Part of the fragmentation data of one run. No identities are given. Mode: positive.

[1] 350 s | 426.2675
peak 136.923 / 100; peak 154.934 / 50; peak 172.945 / 16; peak 190.955 / 3; peak 225.158 / 2; peak 254.252 / 4; peak 285.245 / 20; peak 286.251 / 3; peak 305.113 / 50; peak 306.117 / 4; peak 323.124 / 41; peak 324.126 / 5; peak 341.134 / 29; peak 342.138 / 3; peak 359.146 / 5

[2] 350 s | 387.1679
peak 136.923 / 100; peak 137.921 / 2; peak 138.922 / 2; peak 154.934 / 41; peak 172.944 / 13; peak 190.956 / 5; peak 192.880 / 3; peak 225.154 / 4; peak 243.165 / 3; peak 261.176 / 3; peak 272.839 / 6; peak 290.856 / 2; peak 305.113 / 31; peak 306.116 / 3; peak 308.857 / 3; peak 323.123 / 17; peak 324.124 / 4; peak 341.133 / 15; peak 359.147 / 2

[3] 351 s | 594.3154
peak 142.940 / 14; peak 256.873 / 3; peak 311.131 / 100; peak 312.133 / 15; peak 313.129 / 5; peak 425.064 / 3; peak 443.076 / 3; peak 544.332 / 6; peak 544.830 / 4

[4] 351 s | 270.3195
peak 74.096 / 4; peak 102.130 / 8; peak 184.211 / 3; peak 186.224 / 66; peak 187.227 / 11; peak 268.271 / 4; peak 270.319 / 100

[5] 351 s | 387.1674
peak 136.923 / 100; peak 138.920 / 6; peak 154.934 / 38; peak 172.944 / 10; peak 190.953 / 3; peak 192.883 / 3; peak 225.156 / 4; peak 272.838 / 5; peak 290.849 / 2; peak 305.113 / 21; peak 306.116 / 3; peak 323.124 / 23; peak 324.126 / 2; peak 341.137 / 13; peak 342.136 / 2

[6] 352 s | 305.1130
peak 136.923 / 100; peak 138.920 / 10; peak 145.102 / 5; peak 154.934 / 35; peak 172.943 / 9; peak 243.163 / 4

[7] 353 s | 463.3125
peak 95.087 / 3; peak 99.043 / 6; peak 127.045 / 4; peak 133.104 / 4; peak 143.087 / 3; peak 145.103 / 12; peak 147.080 / 3; peak 147.119 / 5; peak 159.119 / 9; peak 161.133 / 6; peak 163.111 / 3; peak 164.007 / 3; peak 169.105 / 4; peak 171.118 / 5; peak 183.121 / 4; peak 251.182 / 6; peak 253.199 / 48; peak 254.203 / 16; peak 255.207 / 4; peak 258.048 / 4; peak 269.194 / 8; peak 271.210 / 100; peak 272.214 / 15; peak 289.225 / 24; peak 290.225 / 7; peak 299.260 / 4; peak 419.222 / 4; peak 463.310 / 3

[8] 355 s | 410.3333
peak 107.086 / 6; peak 109.102 / 8; peak 121.102 / 10; peak 133.103 / 8; peak 135.118 / 13; peak 147.119 / 14; peak 149.134 / 13; peak 159.119 / 6; peak 161.135 / 17; peak 163.150 / 8; peak 175.151 / 10; peak 195.142 / 11; peak 201.167 / 9; peak 215.183 / 16; peak 221.157 / 8; peak 247.173 / 15; peak 261.189 / 9; peak 263.204 / 6; peak 275.205 / 10; peak 321.262 / 7; peak 337.257 / 20; peak 338.262 / 7; peak 339.274 / 10; peak 355.269 / 31; peak 356.274 / 7; peak 357.285 / 100; peak 358.289 / 27; peak 395.232 / 7

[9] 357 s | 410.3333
peak 109.102 / 9; peak 119.086 / 9; peak 121.103 / 14; peak 133.103 / 10; peak 135.119 / 17; peak 145.104 / 9; peak 147.119 / 18; peak 149.135 / 16; peak 159.120 / 13; peak 161.135 / 13; peak 163.151 / 11; peak 175.151 / 14; peak 187.152 / 9; peak 213.166 / 13; peak 215.184 / 14; peak 221.158 / 10; peak 229.161 / 10; peak 247.174 / 22; peak 261.190 / 11; peak 319.247 / 16; peak 337.258 / 53; peak 338.261 / 15; peak 339.274 / 11; peak 355.269 / 73; peak 356.273 / 19; peak 357.284 / 100; peak 358.288 / 24; peak 373.280 / 12

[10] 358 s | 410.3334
peak 95.088 / 17; peak 107.087 / 9; peak 121.103 / 18; peak 135.119 / 15; peak 147.119 / 11; peak 149.135 / 11; peak 161.135 / 18; peak 163.150 / 18; peak 173.134 / 9; peak 175.150 / 10; peak 181.125 / 11; peak 195.141 / 9; peak 201.167 / 9; peak 211.156 / 10; peak 229.164 / 9; peak 235.173 / 10; peak 247.174 / 15; peak 261.189 / 20; peak 275.205 / 11; peak 319.243 / 10; peak 337.257 / 46; peak 338.260 / 16; peak 339.271 / 12; peak 355.267 / 50; peak 356.272 / 14; peak 357.285 / 100; peak 358.287 / 35; peak 373.282 / 10

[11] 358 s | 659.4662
peak 89.060 / 3; peak 109.103 / 3; peak 133.088 / 6; peak 163.151 / 4; peak 189.167 / 3; peak 195.142 / 5; peak 203.181 / 3; peak 215.182 / 6; peak 221.158 / 4; peak 229.199 / 3; peak 243.215 / 4; peak 247.173 / 6; peak 261.189 / 4; peak 275.206 / 4; peak 311.131 / 5; peak 321.266 / 4; peak 337.259 / 5; peak 338.263 / 3; peak 339.274 / 8; peak 355.269 / 13; peak 356.275 / 4; peak 357.285 / 100; peak 358.288 / 29; peak 359.292 / 4; peak 373.277 / 7; peak 610.374 / 5; peak 610.870 / 3; peak 639.358 / 3

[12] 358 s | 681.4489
peak 133.089 / 2; peak 293.225 / 3; peak 357.284 / 2; peak 413.273 / 16; peak 414.274 / 4; peak 415.289 / 100; peak 416.292 / 30; peak 417.293 / 5; peak 433.298 / 5; peak 632.381 / 3; peak 632.883 / 2

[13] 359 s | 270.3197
peak 81.071 / 1; peak 85.104 / 1; peak 102.128 / 4; peak 121.067 / 1; peak 184.207 / 1; peak 186.224 / 29; peak 187.228 / 2; peak 188.232 / 1; peak 270.319 / 100

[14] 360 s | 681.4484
peak 89.062 / 5; peak 117.091 / 2; peak 124.084 / 2; peak 125.001 / 4; peak 133.088 / 10; peak 165.090 / 2; peak 177.116 / 3; peak 213.054 / 2; peak 221.146 / 2; peak 233.195 / 2; peak 277.219 / 3; peak 311.129 / 4; peak 357.290 / 3; peak 358.286 / 3; peak 413.273 / 11; peak 414.278 / 3; peak 415.288 / 100; peak 416.292 / 29; peak 417.291 / 5; peak 433.302 / 5; peak 434.303 / 2; peak 632.386 / 2; peak 632.891 / 2; peak 679.387 / 2

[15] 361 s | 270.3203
peak 102.131 / 2; peak 121.070 / 2; peak 184.210 / 4; peak 186.225 / 28; peak 270.319 / 100

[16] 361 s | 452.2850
peak 95.086 / 4; peak 98.989 / 4; peak 111.082 / 3; peak 121.102 / 10; peak 135.119 / 8; peak 139.115 / 4; peak 155.013 / 7; peak 164.951 / 6; peak 173.024 / 4; peak 253.202 / 4; peak 273.226 / 4; peak 280.266 / 9; peak 311.129 / 3; peak 311.263 / 100; peak 312.265 / 23; peak 313.272 / 9; peak 415.288 / 6; peak 449.287 / 5

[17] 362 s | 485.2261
peak 95.087 / 3; peak 98.987 / 2; peak 121.067 / 3; peak 142.942 / 2; peak 155.014 / 2; peak 216.989 / 3; peak 299.265 / 20; peak 300.267 / 2; peak 405.169 / 2; peak 405.268 / 100; peak 406.269 / 28; peak 407.276 / 7; peak 423.201 / 5

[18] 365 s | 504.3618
peak 85.102 / 16; peak 89.061 / 44; peak 119.052 / 7; peak 121.066 / 89; peak 133.087 / 69; peak 135.082 / 20; peak 147.084 / 33; peak 149.096 / 17; peak 163.112 / 11; peak 165.093 / 87; peak 166.098 / 9; peak 177.118 / 19; peak 205.161 / 100; peak 206.165 / 10; peak 209.119 / 25; peak 231.175 / 9; peak 233.193 / 18; peak 249.188 / 91; peak 250.192 / 21; peak 271.159 / 7; peak 277.222 / 11; peak 293.213 / 12; peak 311.136 / 13; peak 315.184 / 41; peak 329.275 / 8; peak 403.237 / 14; peak 447.280 / 11; peak 487.335 / 17

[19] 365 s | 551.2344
peak 85.103 / 3; peak 89.061 / 11; peak 121.067 / 13; peak 133.087 / 23; peak 134.092 / 3; peak 135.088 / 3; peak 147.083 / 9; peak 148.085 / 3; peak 149.098 / 4; peak 163.112 / 2; peak 165.093 / 13; peak 166.099 / 3; peak 177.114 / 11; peak 191.110 / 2; peak 205.163 / 23; peak 206.164 / 6; peak 209.121 / 6; peak 233.193 / 5; peak 249.190 / 22; peak 250.192 / 5; peak 277.222 / 4; peak 293.217 / 5; peak 311.131 / 3; peak 359.210 / 5; peak 431.280 / 3; peak 531.352 / 4; peak 532.365 / 5; peak 551.234 / 100

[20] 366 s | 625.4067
peak 393.980 / 3; peak 413.989 / 2; peak 415.985 / 2; peak 455.998 / 2; peak 476.005 / 2; peak 478.001 / 4; peak 540.019 / 13; peak 541.022 / 2; peak 558.030 / 4; peak 622.043 / 92; peak 623.046 / 23; peak 625.407 / 100

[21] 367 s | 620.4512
peak 87.046 / 7; peak 89.061 / 44; peak 131.072 / 13; peak 133.089 / 82; peak 134.093 / 7; peak 175.100 / 13; peak 177.116 / 39; peak 221.142 / 9; peak 259.212 / 5; peak 269.944 / 5; peak 290.933 / 5; peak 329.966 / 8; peak 331.963 / 9; peak 351.968 / 10; peak 373.235 / 5; peak 393.979 / 23; peak 395.979 / 5; peak 413.988 / 11; peak 415.982 / 15; peak 455.997 / 19; peak 457.991 / 5; peak 476.008 / 16; peak 478.000 / 37; peak 537.354 / 6; peak 540.019 / 100; peak 541.018 / 13; peak 558.029 / 30; peak 603.424 / 5

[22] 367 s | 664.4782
peak 87.046 / 14; peak 89.062 / 42; peak 90.065 / 4; peak 131.073 / 14; peak 133.089 / 100; peak 134.091 / 8; peak 147.083 / 4; peak 173.099 / 3; peak 175.100 / 23; peak 177.116 / 49; peak 178.118 / 4; peak 193.129 / 3; peak 219.128 / 8; peak 221.143 / 11; peak 259.215 / 7; peak 265.169 / 7; peak 303.239 / 3; peak 309.197 / 4; peak 353.227 / 3; peak 355.222 / 3; peak 373.237 / 5; peak 397.255 / 4; peak 581.377 / 5; peak 595.268 / 4; peak 629.441 / 4; peak 647.450 / 8; peak 648.455 / 4; peak 664.476 / 4

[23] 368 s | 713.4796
peak 89.064 / 1; peak 133.092 / 1; peak 713.480 / 100

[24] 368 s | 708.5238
peak 87.048 / 12; peak 89.064 / 47; peak 90.067 / 3; peak 131.077 / 13; peak 133.092 / 100; peak 134.096 / 7; peak 147.087 / 3; peak 175.105 / 18; peak 176.109 / 2; peak 177.121 / 52; peak 178.124 / 5; peak 191.117 / 3; peak 193.131 / 3; peak 209.127 / 3; peak 219.133 / 8; peak 221.149 / 13; peak 233.202 / 4; peak 259.219 / 7; peak 265.177 / 6; peak 303.247 / 3; peak 309.206 / 5; peak 353.235 / 3; peak 541.401 / 3; peak 625.423 / 7; peak 626.429 / 3; peak 691.494 / 8; peak 692.499 / 4; peak 708.524 / 12

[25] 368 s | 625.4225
peak 133.092 / 2; peak 177.121 / 1; peak 393.991 / 1; peak 456.009 / 1; peak 476.017 / 1; peak 478.012 / 2; peak 540.033 / 5; peak 541.036 / 1; peak 558.043 / 1; peak 622.060 / 39; peak 623.062 / 9; peak 625.423 / 100

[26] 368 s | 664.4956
peak 87.049 / 11; peak 89.064 / 45; peak 90.068 / 3; peak 131.076 / 10; peak 133.092 / 100; peak 134.095 / 6; peak 147.088 / 7; peak 149.103 / 3; peak 173.105 / 2; peak 175.106 / 13; peak 177.121 / 48; peak 178.126 / 3; peak 191.115 / 3; peak 193.130 / 3; peak 209.127 / 6; peak 219.134 / 5; peak 221.150 / 12; peak 233.202 / 4; peak 259.218 / 7; peak 265.177 / 5; peak 303.246 / 3; peak 309.204 / 4; peak 321.258 / 3; peak 522.335 / 7; peak 522.834 / 5; peak 581.392 / 2; peak 647.466 / 4; peak 664.496 / 6

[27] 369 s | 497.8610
peak 87.052 / 14; peak 89.067 / 80; peak 102.076 / 13; peak 124.091 / 12; peak 133.097 / 100; peak 134.100 / 6; peak 144.089 / 11; peak 147.093 / 53; peak 149.108 / 6; peak 155.112 / 8; peak 166.104 / 6; peak 173.111 / 16; peak 177.127 / 42; peak 191.123 / 26; peak 221.158 / 8; peak 259.228 / 15; peak 261.154 / 8; peak 305.184 / 20; peak 349.213 / 28; peak 393.244 / 32; peak 437.274 / 39; peak 438.276 / 9; peak 451.270 / 14; peak 465.286 / 7; peak 481.304 / 32; peak 482.307 / 9; peak 495.300 / 28; peak 496.304 / 8

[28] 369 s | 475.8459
peak 73.035 / 6; peak 80.062 / 6; peak 87.051 / 13; peak 89.067 / 82; peak 102.076 / 13; peak 119.095 / 7; peak 121.075 / 9; peak 124.091 / 10; peak 133.097 / 100; peak 144.089 / 6; peak 147.093 / 73; peak 148.096 / 7; peak 149.109 / 6; peak 152.133 / 9; peak 173.111 / 19; peak 175.125 / 6; peak 177.128 / 33; peak 191.123 / 36; peak 235.154 / 8; peak 259.227 / 13; peak 261.154 / 13; peak 305.183 / 23; peak 349.213 / 23; peak 393.243 / 25; peak 407.241 / 8; peak 437.275 / 39; peak 438.278 / 8; peak 451.269 / 19

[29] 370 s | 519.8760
peak 80.061 / 6; peak 87.051 / 12; peak 89.067 / 71; peak 102.076 / 14; peak 124.091 / 13; peak 131.081 / 5; peak 133.097 / 100; peak 134.100 / 6; peak 144.089 / 11; peak 146.107 / 6; peak 147.093 / 40; peak 152.132 / 6; peak 155.112 / 8; peak 166.104 / 8; peak 173.111 / 13; peak 177.127 / 40; peak 191.123 / 24; peak 221.157 / 10; peak 235.153 / 5; peak 259.228 / 11; peak 305.183 / 9; peak 349.214 / 18; peak 393.244 / 19; peak 437.273 / 25; peak 451.269 / 8; peak 481.304 / 31; peak 482.308 / 8; peak 495.300 / 16

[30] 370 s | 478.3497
peak 73.035 / 8; peak 80.062 / 10; peak 87.052 / 14; peak 89.067 / 89; peak 102.076 / 19; peak 119.096 / 9; peak 121.074 / 8; peak 124.091 / 14; peak 133.097 / 100; peak 147.093 / 83; peak 148.097 / 10; peak 149.109 / 8; peak 155.113 / 8; peak 173.111 / 25; peak 177.127 / 33; peak 191.123 / 45; peak 235.152 / 8; peak 259.228 / 15; peak 261.153 / 11; peak 305.185 / 22; peak 349.214 / 21; peak 393.243 / 24; peak 407.239 / 9; peak 437.273 / 32; peak 438.278 / 7; peak 451.270 / 15; peak 475.316 / 26; peak 475.816 / 20

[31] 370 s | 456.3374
peak 73.035 / 11; peak 87.052 / 9; peak 89.067 / 80; peak 102.076 / 16; peak 119.095 / 12; peak 121.075 / 13; peak 124.092 / 14; peak 133.097 / 87; peak 147.093 / 100; peak 148.096 / 10; peak 149.108 / 10; peak 152.133 / 8; peak 173.111 / 31; peak 177.127 / 31; peak 191.123 / 50; peak 233.091 / 11; peak 235.153 / 10; peak 259.227 / 15; peak 261.154 / 12; peak 277.122 / 8; peak 305.183 / 13; peak 349.213 / 13; peak 393.244 / 23; peak 421.260 / 9; peak 437.274 / 13; peak 451.270 / 16; peak 453.300 / 25; peak 453.803 / 18

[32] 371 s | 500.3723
peak 73.035 / 9; peak 80.062 / 11; peak 87.052 / 13; peak 89.068 / 88; peak 102.077 / 19; peak 124.092 / 20; peak 133.098 / 100; peak 144.090 / 12; peak 147.094 / 62; peak 155.113 / 9; peak 166.105 / 10; peak 173.112 / 18; peak 177.128 / 43; peak 191.124 / 27; peak 259.230 / 14; peak 261.155 / 11; peak 305.186 / 15; peak 349.216 / 23; peak 393.246 / 26; peak 407.244 / 8; peak 437.277 / 37; peak 438.282 / 9; peak 451.273 / 13; peak 481.307 / 41; peak 482.311 / 9; peak 495.304 / 25; peak 497.333 / 24; peak 497.834 / 16

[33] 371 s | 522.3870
peak 80.062 / 11; peak 87.052 / 11; peak 89.068 / 70; peak 102.077 / 17; peak 124.092 / 17; peak 133.098 / 100; peak 134.102 / 8; peak 144.091 / 20; peak 147.094 / 34; peak 155.113 / 8; peak 166.106 / 10; peak 173.112 / 14; peak 177.128 / 43; peak 188.121 / 7; peak 191.124 / 23; peak 221.158 / 9; peak 259.229 / 12; peak 305.185 / 15; peak 349.216 / 24; peak 393.246 / 26; peak 437.276 / 34; peak 451.273 / 13; peak 481.307 / 43; peak 482.309 / 10; peak 495.304 / 19; peak 519.349 / 21; peak 519.851 / 19; peak 520.352 / 8

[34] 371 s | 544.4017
peak 87.052 / 12; peak 89.068 / 64; peak 102.077 / 17; peak 124.092 / 15; peak 133.098 / 100; peak 144.091 / 26; peak 147.094 / 27; peak 155.113 / 9; peak 166.105 / 18; peak 177.128 / 47; peak 188.120 / 8; peak 191.124 / 13; peak 221.159 / 11; peak 259.230 / 12; peak 305.186 / 12; peak 349.216 / 20; peak 393.247 / 23; peak 437.277 / 30; peak 451.271 / 9; peak 481.307 / 41; peak 482.313 / 12; peak 495.303 / 16; peak 525.338 / 44; peak 526.342 / 11; peak 539.334 / 24; peak 540.337 / 8; peak 541.364 / 21; peak 541.866 / 18

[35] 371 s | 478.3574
peak 87.052 / 10; peak 89.068 / 81; peak 102.077 / 15; peak 124.092 / 16; peak 133.098 / 100; peak 134.102 / 10; peak 144.090 / 17; peak 147.094 / 75; peak 149.109 / 9; peak 173.113 / 19; peak 177.129 / 39; peak 191.124 / 33; peak 217.125 / 11; peak 233.092 / 9; peak 259.229 / 15; peak 261.155 / 27; peak 305.186 / 34; peak 337.304 / 19; peak 349.216 / 32; peak 393.246 / 37; peak 407.244 / 13; peak 421.263 / 9; peak 437.277 / 62; peak 438.281 / 12; peak 451.272 / 28; peak 465.294 / 10; peak 475.319 / 29; peak 475.821 / 19

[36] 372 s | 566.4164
peak 87.052 / 10; peak 89.068 / 63; peak 102.077 / 14; peak 124.092 / 15; peak 133.098 / 100; peak 144.090 / 33; peak 147.094 / 21; peak 155.113 / 10; peak 166.105 / 24; peak 173.113 / 8; peak 177.128 / 46; peak 188.120 / 12; peak 191.124 / 10; peak 221.159 / 12; peak 259.230 / 10; peak 349.216 / 17; peak 393.246 / 25; peak 437.277 / 30; peak 451.272 / 11; peak 481.307 / 37; peak 482.310 / 10; peak 495.304 / 13; peak 525.338 / 44; peak 526.341 / 11; peak 539.333 / 22; peak 563.380 / 21; peak 563.882 / 16; peak 564.382 / 8

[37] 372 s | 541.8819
peak 87.050 / 12; peak 89.066 / 71; peak 102.075 / 13; peak 124.090 / 11; peak 133.095 / 100; peak 134.098 / 7; peak 144.087 / 21; peak 147.090 / 28; peak 155.109 / 10; peak 166.101 / 15; peak 173.108 / 8; peak 177.124 / 47; peak 188.116 / 7; peak 191.119 / 13; peak 221.153 / 13; peak 259.223 / 10; peak 305.178 / 9; peak 349.208 / 16; peak 393.237 / 23; peak 407.233 / 7; peak 437.266 / 25; peak 451.262 / 9; peak 481.296 / 37; peak 495.291 / 16; peak 525.325 / 39; peak 526.328 / 9; peak 539.322 / 19; peak 540.324 / 8

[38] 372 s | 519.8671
peak 87.050 / 11; peak 89.066 / 67; peak 102.075 / 13; peak 124.089 / 12; peak 133.095 / 100; peak 134.099 / 7; peak 144.087 / 24; peak 147.091 / 35; peak 155.110 / 7; peak 166.101 / 13; peak 173.108 / 7; peak 175.112 / 7; peak 177.124 / 47; peak 184.086 / 6; peak 188.116 / 6; peak 191.120 / 16; peak 221.154 / 16; peak 259.222 / 10; peak 305.179 / 15; peak 349.208 / 23; peak 393.238 / 26; peak 407.233 / 7; peak 437.268 / 32; peak 438.269 / 8; peak 451.261 / 13; peak 481.296 / 43; peak 482.299 / 12; peak 495.290 / 21

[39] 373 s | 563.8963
peak 80.060 / 6; peak 87.050 / 10; peak 89.066 / 61; peak 102.074 / 13; peak 124.089 / 9; peak 133.095 / 100; peak 144.087 / 31; peak 147.091 / 21; peak 155.110 / 7; peak 166.101 / 22; peak 173.107 / 8; peak 177.124 / 52; peak 188.116 / 13; peak 191.120 / 12; peak 221.153 / 15; peak 259.223 / 11; peak 294.224 / 99; peak 295.228 / 14; peak 349.210 / 14; peak 393.238 / 18; peak 437.267 / 22; peak 451.261 / 7; peak 481.295 / 29; peak 482.301 / 7; peak 495.290 / 11; peak 525.324 / 39; peak 526.331 / 9; peak 539.320 / 14

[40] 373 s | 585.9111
peak 87.050 / 13; peak 89.066 / 63; peak 102.074 / 13; peak 124.089 / 11; peak 131.080 / 8; peak 133.095 / 100; peak 144.087 / 30; peak 147.090 / 16; peak 155.109 / 11; peak 166.101 / 21; peak 177.124 / 61; peak 188.116 / 10; peak 191.120 / 11; peak 221.154 / 16; peak 259.224 / 10; peak 316.209 / 39; peak 317.212 / 7; peak 349.207 / 10; peak 393.237 / 15; peak 437.265 / 21; peak 481.296 / 30; peak 495.293 / 8; peak 525.324 / 34; peak 526.328 / 11; peak 539.320 / 14; peak 569.354 / 34; peak 570.356 / 8; peak 583.349 / 16

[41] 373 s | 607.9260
peak 87.050 / 9; peak 89.066 / 53; peak 102.074 / 10; peak 124.089 / 10; peak 131.078 / 7; peak 133.095 / 100; peak 134.099 / 7; peak 144.087 / 29; peak 147.090 / 17; peak 155.109 / 13; peak 166.102 / 26; peak 173.108 / 7; peak 177.124 / 59; peak 188.117 / 12; peak 191.120 / 8; peak 210.131 / 7; peak 221.154 / 14; peak 259.223 / 7; peak 316.207 / 13; peak 393.237 / 13; peak 437.264 / 19; peak 481.295 / 23; peak 495.290 / 7; peak 525.322 / 25; peak 539.319 / 7; peak 569.354 / 26; peak 570.358 / 8; peak 583.350 / 11

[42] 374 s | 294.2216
peak 109.997 / 7; peak 112.044 / 25; peak 128.009 / 4; peak 142.996 / 6; peak 166.065 / 4; peak 223.149 / 6; peak 223.180 / 6; peak 224.152 / 6; peak 241.160 / 4; peak 266.197 / 11; peak 267.199 / 9; peak 270.188 / 7; peak 276.218 / 9; peak 284.203 / 11; peak 285.210 / 14; peak 294.222 / 100

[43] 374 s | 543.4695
peak 90.060 / 81; peak 91.063 / 3; peak 95.091 / 3; peak 109.107 / 3; peak 183.185 / 13; peak 272.238 / 100; peak 273.242 / 18

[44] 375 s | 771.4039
peak 89.065 / 1; peak 133.093 / 3; peak 177.123 / 1; peak 233.204 / 1; peak 277.233 / 2; peak 651.445 / 1; peak 669.460 / 2; peak 670.463 / 2; peak 671.466 / 4; peak 672.469 / 1; peak 691.503 / 1; peak 771.403 / 100

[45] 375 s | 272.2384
peak 67.058 / 3; peak 71.090 / 4; peak 81.075 / 8; peak 85.106 / 5; peak 90.060 / 100; peak 91.063 / 3; peak 95.091 / 26; peak 109.107 / 11; peak 123.124 / 2; peak 183.185 / 2

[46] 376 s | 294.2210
peak 95.091 / 2; peak 112.042 / 25; peak 223.150 / 4; peak 223.179 / 3; peak 242.167 / 3; peak 266.194 / 7; peak 267.203 / 3; peak 276.208 / 5; peak 284.206 / 5; peak 285.206 / 2; peak 294.220 / 100

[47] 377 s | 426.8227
peak 90.059 / 51; peak 183.184 / 7; peak 223.148 / 19; peak 225.165 / 7; peak 241.158 / 18; peak 242.163 / 4; peak 243.175 / 5; peak 252.282 / 4; peak 259.171 / 9; peak 264.177 / 5; peak 266.191 / 99; peak 267.196 / 14; peak 268.198 / 3; peak 272.236 / 11; peak 282.188 / 4; peak 284.203 / 73; peak 285.206 / 17; peak 302.215 / 36; peak 303.220 / 7; peak 310.184 / 100; peak 311.187 / 21; peak 328.194 / 81; peak 329.200 / 17; peak 337.234 / 4; peak 346.207 / 7; peak 355.242 / 4; peak 399.235 / 9; peak 400.241 / 3

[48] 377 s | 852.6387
peak 89.063 / 2; peak 133.092 / 5; peak 177.120 / 3; peak 254.222 / 2; peak 277.229 / 3; peak 310.184 / 18; peak 311.141 / 20; peak 311.188 / 3; peak 312.145 / 2; peak 316.201 / 94; peak 328.195 / 17; peak 329.199 / 3; peak 399.236 / 9; peak 493.429 / 4; peak 511.441 / 2; peak 537.421 / 7; peak 581.411 / 100; peak 582.414 / 35; peak 583.418 / 7; peak 599.420 / 3; peak 735.524 / 5; peak 736.529 / 2; peak 752.551 / 21; peak 753.552 / 11; peak 754.557 / 3; peak 757.506 / 95; peak 758.510 / 37; peak 759.515 / 6

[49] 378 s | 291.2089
peak 81.999 / 6; peak 95.089 / 7; peak 97.994 / 4; peak 109.103 / 3; peak 109.995 / 4; peak 112.042 / 7; peak 128.007 / 9; peak 134.034 / 4; peak 146.018 / 12; peak 217.061 / 6; peak 223.147 / 25; peak 225.125 / 3; peak 225.164 / 7; peak 235.074 / 4; peak 241.160 / 20; peak 254.227 / 5; peak 259.168 / 11; peak 261.184 / 3; peak 264.174 / 8; peak 265.143 / 3; peak 265.184 / 4; peak 266.192 / 100; peak 267.194 / 16; peak 282.190 / 3; peak 284.162 / 3; peak 284.203 / 69; peak 285.207 / 7

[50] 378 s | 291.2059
peak 81.999 / 13; peak 109.106 / 5; peak 109.995 / 8; peak 112.042 / 6; peak 124.009 / 5; peak 128.006 / 11; peak 142.994 / 14; peak 146.017 / 8; peak 199.050 / 6; peak 217.054 / 8; peak 221.129 / 5; peak 223.146 / 26; peak 224.151 / 6; peak 225.162 / 6; peak 235.072 / 5; peak 241.158 / 32; peak 243.168 / 14; peak 254.219 / 8; peak 259.166 / 14; peak 261.180 / 5; peak 264.171 / 9; peak 266.151 / 5; peak 266.188 / 100; peak 267.192 / 16; peak 270.187 / 5; peak 282.146 / 7; peak 284.200 / 77; peak 285.203 / 20

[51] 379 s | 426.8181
peak 90.058 / 50; peak 183.179 / 5; peak 223.145 / 16; peak 225.160 / 5; peak 239.142 / 5; peak 241.157 / 25; peak 243.169 / 6; peak 252.276 / 6; peak 257.153 / 4; peak 259.166 / 10; peak 264.169 / 5; peak 266.189 / 98; peak 267.193 / 14; peak 270.183 / 4; peak 272.234 / 12; peak 282.186 / 4; peak 284.200 / 88; peak 285.206 / 19; peak 302.212 / 37; peak 303.215 / 8; peak 310.180 / 100; peak 311.184 / 20; peak 328.192 / 64; peak 329.194 / 13; peak 346.205 / 10; peak 355.237 / 5; peak 399.229 / 11; peak 400.235 / 3

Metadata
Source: Homo sapiens
Mass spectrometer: maXis
Preparation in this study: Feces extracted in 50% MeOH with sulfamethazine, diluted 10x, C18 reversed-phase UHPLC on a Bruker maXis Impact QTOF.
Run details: material: feces; clinical group: HIV infection with opioid and methamphetamine addiction; treatment: with buffer; extract: 50% methanol; method: C18 RP-UHPLC, Bruker maXis Impact
Project: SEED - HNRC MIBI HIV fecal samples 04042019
